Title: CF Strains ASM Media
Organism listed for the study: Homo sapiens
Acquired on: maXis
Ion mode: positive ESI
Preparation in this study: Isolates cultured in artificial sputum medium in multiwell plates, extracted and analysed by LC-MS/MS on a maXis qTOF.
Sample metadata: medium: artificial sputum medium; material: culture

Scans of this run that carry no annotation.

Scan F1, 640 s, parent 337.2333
337.231:100 335.344:29 319.163:30 318.219:31 281.170:40 265.250:30 242.121:41 224.123:30 214.209:31 208.206:47 207.080:31 195.046:38 188.069:68 186.193:39 146.999:40 144.136:37 133.105:46 130.124:36 126.102:31 116.109:30 109.104:52 102.091:50 100.074:39 97.068:38 95.084:30 92.026:30 88.080:42 69.010:34

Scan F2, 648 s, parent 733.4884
733.488:21 731.503:9 730.513:11 717.462:7 701.573:7 675.612:9 619.523:18 618.512:8 592.535:8 591.535:42 577.515:8 549.506:7 396.984:8 332.203:8 278.116:9 239.148:8 207.163:9 185.074:7 184.106:10 184.073:100 179.143:9 175.130:9 168.163:9 157.123:11 145.102:10 115.096:10 99.078:15 87.047:7

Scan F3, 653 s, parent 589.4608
587.546:100 586.477:8 585.520:10 531.176:10 479.299:10 467.789:13 459.319:9 455.463:9 451.678:10 445.326:12 429.346:8 389.243:18 369.349:8 331.196:10 327.333:11 316.106:8 310.305:27 300.981:9 264.270:7 250.255:8 242.186:9 215.141:9 215.053:8 202.087:10 199.170:8 183.097:13 147.117:10 81.944:8

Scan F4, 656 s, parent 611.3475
609.427:13 609.336:71 609.296:12 608.325:12 575.309:13 554.388:46 553.389:81 498.302:17 425.399:14 372.362:13 342.230:14 314.180:17 313.181:100 283.284:18 282.285:14 265.275:14 264.264:16 264.195:16 263.898:13 263.200:19 263.104:14 252.316:15 252.262:16 251.246:14 241.240:14 213.111:13 87.045:12 82.968:17

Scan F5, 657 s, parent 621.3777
619.614:21 619.448:26 619.363:84 618.872:21 618.597:27 604.614:17 591.373:16 562.474:16 558.017:20 554.397:21 553.390:23 475.485:16 415.962:27 383.320:17 363.292:16 362.299:27 313.180:48 282.282:17 266.170:16 265.271:18 264.267:100 196.941:17 183.067:20 160.937:18 157.129:21 148.088:15 139.151:18 111.858:15

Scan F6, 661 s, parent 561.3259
561.322:100 559.512:91 559.380:71 559.090:13 523.174:15 515.437:14 515.317:32 485.210:17 474.017:15 457.289:13 398.367:15 385.307:14 352.264:15 327.339:15 320.272:15 310.311:39 300.360:20 299.304:15 298.980:17 283.281:14 282.315:14 282.280:59 265.253:14 264.264:21 242.285:18 198.797:15 197.139:13 161.013:16

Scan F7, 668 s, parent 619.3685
619.372:73 617.509:40 603.579:39 573.409:53 541.002:38 540.009:77 532.537:45 525.847:40 506.388:47 490.289:49 478.016:38 475.308:40 466.401:46 465.410:39 457.893:39 435.979:71 415.985:45 373.967:47 362.357:41 354.832:42 337.378:39 282.291:46 269.984:42 264.267:100 154.072:45 135.119:38 115.085:40 111.117:48

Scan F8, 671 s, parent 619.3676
619.368:100 617.570:20 616.654:18 558.011:36 541.008:19 540.003:18 512.472:16 477.986:18 458.505:18 442.301:17 415.987:16 393.975:23 321.375:16 310.984:18 310.311:26 283.286:17 265.282:23 264.266:25 263.252:16 262.260:17 252.265:38 243.936:20 242.059:16 239.231:16 232.991:16 225.085:18 180.107:17 108.076:17

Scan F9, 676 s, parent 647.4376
647.441:33 591.368:22 589.530:8 588.428:9 587.548:10 587.434:10 535.312:17 520.382:11 424.196:9 358.248:9 329.278:8 319.213:10 316.300:9 283.278:18 282.277:41 265.271:27 264.269:100 262.255:9 253.099:11 252.268:8 234.995:10 214.075:9 213.076:17 211.208:13 211.057:9 200.860:11 193.049:11 184.982:8

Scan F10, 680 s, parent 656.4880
656.489:100 638.480:11 547.422:13 547.384:13 546.370:19 522.543:11 519.276:12 437.200:18 434.243:23 433.243:13 432.237:14 424.377:12 373.256:13 373.230:12 322.117:16 320.108:11 317.213:11 317.092:11 282.275:16 282.131:12 264.120:13 249.140:13 208.895:15 190.116:11 161.058:15 123.040:14 115.089:14 109.098:15

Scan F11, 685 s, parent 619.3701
619.369:100 617.462:17 617.413:33 539.999:24 513.381:17 497.805:18 477.996:23 475.998:21 457.004:21 448.460:18 433.318:29 391.969:19 367.967:18 332.289:21 288.187:21 283.294:17 282.275:20 282.074:24 264.267:57 262.254:39 258.974:21 245.940:17 242.250:19 216.165:17 156.097:27 95.034:18 89.062:24 87.051:18

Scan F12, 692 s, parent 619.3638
619.368:94 617.398:35 578.503:27 573.364:71 563.508:28 562.484:26 559.513:27 558.028:45 540.011:40 478.012:31 477.975:26 461.238:30 413.975:26 400.182:34 391.981:31 359.208:31 292.931:38 290.920:32 287.951:37 282.987:29 282.274:30 280.264:30 280.141:34 265.277:31 264.275:100 262.268:35 125.992:29 121.101:38

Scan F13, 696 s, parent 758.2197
733.492:4 573.488:4 505.112:4 503.108:10 479.003:4 429.091:5 417.029:4 416.037:5 415.033:14 361.037:4 360.027:7 359.024:6 357.063:6 356.068:7 355.070:5 300.062:10 299.061:23 295.107:4 281.050:12 241.091:6 239.095:6 222.090:5 221.085:7 195.098:4 185.076:6 184.074:100 149.045:7 86.095:7

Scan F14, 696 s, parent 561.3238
561.326:100 559.511:47 559.466:13 559.380:38 559.320:11 558.583:8 558.527:9 557.564:12 541.524:11 515.316:15 493.278:11 488.904:12 473.278:10 459.233:9 457.281:10 426.390:10 385.175:10 346.235:8 310.309:27 310.273:11 309.329:14 299.300:8 282.282:20 265.266:11 264.266:15 229.141:13 208.183:11 191.035:13

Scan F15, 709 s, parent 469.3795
469.374:100 467.763:23 467.552:35 451.302:35 426.337:39 407.187:23 399.320:38 379.988:43 355.124:34 344.038:33 343.205:40 341.693:35 341.212:77 336.156:38 285.840:63 269.234:52 252.079:51 251.243:37 247.201:53 240.151:61 230.244:35 192.139:33 156.109:27 150.964:70

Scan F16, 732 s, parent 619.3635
619.366:100 617.397:11 612.382:13 583.376:11 574.399:11 574.351:11 573.356:11 540.003:12 539.343:13 532.982:11 477.983:13 457.990:12 393.963:14 372.972:10 290.923:13 283.278:10 282.278:15 265.272:10 264.302:12 264.270:18 262.254:10 260.878:13 252.126:10 247.930:10 221.151:12 190.089:11 162.905:9 153.902:14

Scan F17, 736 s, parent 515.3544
515.355:100 512.505:19 512.453:13 478.065:15 473.290:13 469.325:14 450.176:12 381.799:13 357.139:10 353.908:10 342.812:15 318.792:11 291.039:10 289.140:16 283.261:16 280.865:14 279.234:12 274.277:15 260.236:12 256.261:23 242.284:11 235.166:11 205.200:13 199.168:12 190.904:13 163.149:12 135.110:11 90.972:10

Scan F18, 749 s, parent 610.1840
436.992:11 418.992:20 415.040:20 400.989:17 374.083:12 373.084:25 357.067:19 356.073:42 355.070:100 344.981:12 341.029:11 301.056:11 299.060:46 287.007:30 286.007:20 285.007:33 281.047:21 267.995:13 264.270:14 263.237:13 252.265:12 252.145:12 239.097:21 222.086:15 221.084:20 200.953:12 167.053:12 149.045:40

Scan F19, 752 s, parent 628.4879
626.292:7 608.581:7 585.246:7 569.137:5 562.932:5 562.574:7 562.504:18 561.626:9 561.589:8 561.504:35 560.499:100 542.557:7 481.687:6 385.901:7 372.166:7 354.982:6 317.199:6 305.901:5 282.285:8 269.244:7 264.266:6 249.115:7 233.173:7 233.043:6 222.907:6 157.144:6 135.002:7 131.088:10

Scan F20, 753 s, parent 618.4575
616.594:7 616.433:8 615.614:7 615.574:8 612.510:10 594.409:11 576.354:10 573.354:8 570.404:7 562.513:11 561.505:15 560.591:9 560.503:100 560.452:8 541.025:8 539.999:17 473.257:7 468.456:9 428.153:10 339.232:8 312.989:7 309.003:11 266.969:8 264.273:8 232.917:7 156.982:11 83.031:9 82.070:12

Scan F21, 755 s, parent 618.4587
616.584:29 615.578:14 615.530:9 594.011:9 573.390:13 570.466:9 562.515:11 561.505:59 561.419:9 560.500:100 559.518:11 533.478:10 516.268:11 490.299:9 484.239:9 464.514:10 351.948:11 331.182:10 300.705:9 300.140:12 282.272:10 262.251:10 196.863:13 195.010:10 175.127:9 173.086:13 156.144:10 80.952:12

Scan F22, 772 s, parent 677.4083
677.403:11 675.449:2 664.456:15 663.566:3 663.452:50 608.394:21 607.389:100 606.728:2 592.587:2 555.326:2 552.328:20 551.437:5 551.425:3 551.328:90 538.399:3 537.507:2 496.266:12 495.265:86 487.555:2 487.309:3 462.994:2 440.264:2 439.203:11 414.022:2 314.817:2 218.154:2 87.041:2 86.928:2

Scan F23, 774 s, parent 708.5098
708.500:9 665.460:16 664.547:6 664.456:28 663.453:78 614.563:7 609.390:16 609.345:6 608.393:39 607.967:6 607.388:89 606.248:6 567.047:6 553.332:6 552.335:24 551.441:6 551.327:100 537.383:10 497.264:5 496.349:6 496.275:25 495.266:54 440.214:7 439.210:11 339.675:6 315.311:5 305.178:5 97.062:6

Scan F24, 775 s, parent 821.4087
800.958:11 782.322:9 689.211:10 687.435:12 686.589:9 686.436:73 686.271:9 685.433:100 685.152:12 662.520:11 633.592:10 633.461:10 591.494:9 551.333:13 537.443:9 523.529:10 519.357:10 258.159:10 225.171:12 184.080:12 164.128:15 163.098:10 163.006:11 159.091:12 158.100:18 157.139:10 155.092:13 140.067:12

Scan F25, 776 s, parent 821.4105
818.630:12 757.542:10 687.455:17 686.438:46 686.256:13 686.162:16 685.553:13 685.432:100 663.565:16 663.460:10 652.586:11 603.418:12 601.632:11 591.504:12 538.393:10 433.285:9 426.328:12 425.356:12 414.165:13 380.310:11 332.253:10 312.803:10 200.117:11 161.141:12 159.197:12 159.154:15 159.129:10 146.983:11

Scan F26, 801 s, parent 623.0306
623.034:62 558.018:31 540.007:100 477.985:28 476.001:27 455.996:28 434.958:18 421.270:23 415.966:33 394.966:21 351.964:36 329.967:21 309.947:20 270.988:22 264.264:33 259.108:18 257.903:21 248.845:21 247.201:19 220.002:18 188.991:18 144.002:18 125.994:22 124.047:19 123.999:24 118.008:19 102.088:21 95.086:21

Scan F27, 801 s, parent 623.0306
623.031:100 620.812:18 570.228:18 559.008:24 558.017:47 540.010:68 503.841:26 478.977:40 478.306:23 477.986:53 475.992:45 459.174:21 455.992:51 451.002:18 415.979:20 393.974:18 393.958:22 372.937:18 353.958:22 334.005:17 331.956:21 320.766:18 292.118:21 291.941:20 288.923:18 264.271:20 232.982:20 202.104:17

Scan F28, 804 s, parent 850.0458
810.000:11 809.064:12 808.993:21 808.001:100 792.597:11 780.866:12 770.315:14 760.054:12 730.813:12 720.563:12 658.678:11 632.706:11 504.323:11 502.330:12 482.686:15 435.721:12 341.241:13 317.053:11 282.879:12 264.877:11 225.228:12 197.075:15 184.071:24 173.995:12 154.133:14 129.122:14 111.113:16 99.115:12

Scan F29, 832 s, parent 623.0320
623.030:100 620.485:15 559.022:11 558.022:60 541.013:12 540.004:89 517.994:14 477.986:49 475.991:20 474.835:13 455.985:26 438.384:14 436.725:11 416.954:14 416.145:12 415.970:20 411.047:12 395.799:13 393.963:17 387.252:13 373.972:12 371.968:12 351.965:12 292.006:11 290.919:18 250.976:11 205.966:15 99.996:11

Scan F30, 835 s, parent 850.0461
850.048:6 809.994:6 809.012:22 808.141:6 808.000:100 807.909:6 805.961:7 776.678:7 760.701:7 735.819:7 722.710:6 696.972:9 692.764:6 675.957:6 671.628:6 666.024:14 659.785:6 600.671:10 584.668:8 546.689:8 520.177:12 498.812:9 462.900:12 444.235:7 407.953:9 354.918:9 150.978:12 115.036:9

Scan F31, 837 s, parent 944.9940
944.996:100 923.024:49 825.759:58 802.584:62 789.980:53 788.935:59 788.673:68 786.564:64 778.751:57 776.655:46 769.713:61 748.387:76 740.929:72 737.680:51 732.635:54 707.169:54 644.021:45 627.835:62 619.604:50 614.631:43 604.164:68 565.713:42 431.432:51 415.139:69 321.810:58 303.146:61 203.140:58 182.949:66
